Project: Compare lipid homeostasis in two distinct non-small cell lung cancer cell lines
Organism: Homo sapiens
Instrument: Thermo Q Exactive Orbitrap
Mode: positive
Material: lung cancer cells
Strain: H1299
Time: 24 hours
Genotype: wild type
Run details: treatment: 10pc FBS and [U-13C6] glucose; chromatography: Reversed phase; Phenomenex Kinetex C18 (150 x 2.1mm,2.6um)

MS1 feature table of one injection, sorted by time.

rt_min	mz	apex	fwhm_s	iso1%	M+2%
12.75	802.5582	8.0e5	9	-	-
12.75	750.5926	7.7e5	5	-	-
12.75	735.5415	5.4e5	6	-	-
12.75	644.5595	4.9e5	4	-	-
12.75	731.5279	4.0e5	6	-	-
12.75	1498.1260	3.2e5	3	-	-
12.76	788.5796	2.8e6	7	-	-
12.76	797.6100	2.4e6	6	33	30
12.76	739.5553	1.4e6	5	-	-
12.76	741.5607	1.3e6	5	67	64
12.76	736.5446	1.2e6	5	66	-
12.76	825.5957	7.4e5	10	-	-
12.76	732.5307	7.2e5	4	-	-
12.76	745.5754	6.4e5	4	-	-
12.76	1425.1134	6.3e5	3	77	79
12.76	637.5509	5.5e5	7	-	-
12.76	734.5376	5.3e5	5	-	-
12.76	746.5791	5.2e5	5	-	-
12.76	1421.0993	4.4e5	4	96	-
12.77	833.5786	3.2e6	9	-	-
12.77	738.5525	1.2e6	5	-	-
12.77	749.5893	8.0e5	5	-	-
12.77	747.5823	7.7e5	4	-	-
12.77	824.5927	7.7e5	10	-	-
12.77	748.5857	6.9e5	7	-	-
12.77	696.5358	3.5e5	12	-	-
12.78	740.5574	1.1e6	5	-	-
12.78	702.5064	6.9e5	10	-	-
12.79	812.5219	1.2e6	5	60	-
12.79	676.5271	5.5e5	6	61	-
12.79	727.6538	4.7e5	5	-	-
12.79	751.5491	4.0e5	7	-	-
12.80	657.2342	1.6e6	5	34	-
12.80	682.5802	1.4e6	8	28	-
12.80	771.5636	1.3e6	6	-	-
12.80	629.6302	1.2e6	6	-	-
12.80	641.5902	7.3e5	5	-	-
12.80	902.6108	6.0e5	5	68	51
12.80	636.6537	5.7e5	4	45	-
12.80	664.4908	4.1e5	5	-	-
12.80	680.3112	3.2e5	5	-	-
12.81	885.6163	2.4e6	5	47	57
12.81	880.6296	2.1e6	6	58	57
12.81	626.6200	1.9e6	5	59	-
12.81	878.6230	1.7e6	6	-	-
12.81	879.6263	1.6e6	4	-	-
12.81	739.5095	1.6e6	6	27	59
12.81	882.6064	1.5e6	4	51	42
12.81	876.6165	1.4e6	5	80	-
12.81	628.6268	1.4e6	5	-	-
12.81	874.6094	1.3e6	4	82	-
12.81	632.6406	1.3e6	5	58	64
12.81	890.5704	1.2e6	6	-	-
12.81	884.6430	9.5e5	5	55	53
12.81	631.6369	9.2e5	5	-	-
12.81	695.5320	7.3e5	9	-	-
12.81	894.6465	6.8e5	5	-	-
12.81	901.6700	6.2e5	5	44	45
12.81	663.2544	6.0e5	5	-	-
12.81	720.4958	5.9e5	6	47	-
12.81	961.5399	4.8e5	5	138	-
12.81	672.2845	4.4e5	4	-	-
12.81	888.6560	3.9e5	3	-	-
12.81	666.2645	3.3e5	6	-	-
12.82	865.5793	2.9e6	6	60	56
12.82	630.6334	1.3e6	5	-	-
12.82	897.6562	1.2e6	4	53	74
12.82	895.6497	1.0e6	4	75	-
12.82	887.5618	9.6e5	7	55	-
12.82	641.3022	9.5e5	4	37	-
12.82	892.5775	5.6e5	4	46	-
12.82	646.6065	4.5e5	4	-	-
12.82	674.2911	3.9e5	7	-	-
12.82	890.6635	3.3e5	5	82	-
12.83	738.5412	9.2e5	5	-	-
12.83	892.6395	6.0e5	5	-	-
12.83	660.6134	5.0e5	7	-	-
12.83	891.6362	4.5e5	5	-	-
12.83	671.2811	4.0e5	6	-	-
12.83	898.5984	3.7e5	7	-	-
12.83	592.5686	3.4e5	7	-	-
12.84	788.5219	1.1e6	6	60	-
12.84	798.6438	9.2e5	6	69	-
12.84	760.6278	8.5e5	3	35	-
12.84	893.6429	7.3e5	5	-	-
12.84	1052.7089	6.4e5	5	53	-
12.84	1265.8449	5.9e5	6	88	-
12.84	900.6032	4.5e5	5	83	-
12.84	719.5412	4.5e5	4	-	-
12.84	647.6458	3.5e5	16	-	-
12.85	737.6401	1.4e6	10	-	-
12.85	507.5259	1.1e6	5	-	-
12.85	707.5721	5.2e5	4	-	-
12.85	714.5430	4.1e5	4	-	-
12.85	709.5785	3.9e5	6	-	-
12.85	705.5657	3.4e5	5	-	-
12.86	834.5834	3.3e6	12	55	25
12.86	678.5423	8.6e5	4	52	-
12.86	736.5838	8.0e5	3	-	-
12.86	536.5030	6.5e5	5	-	-
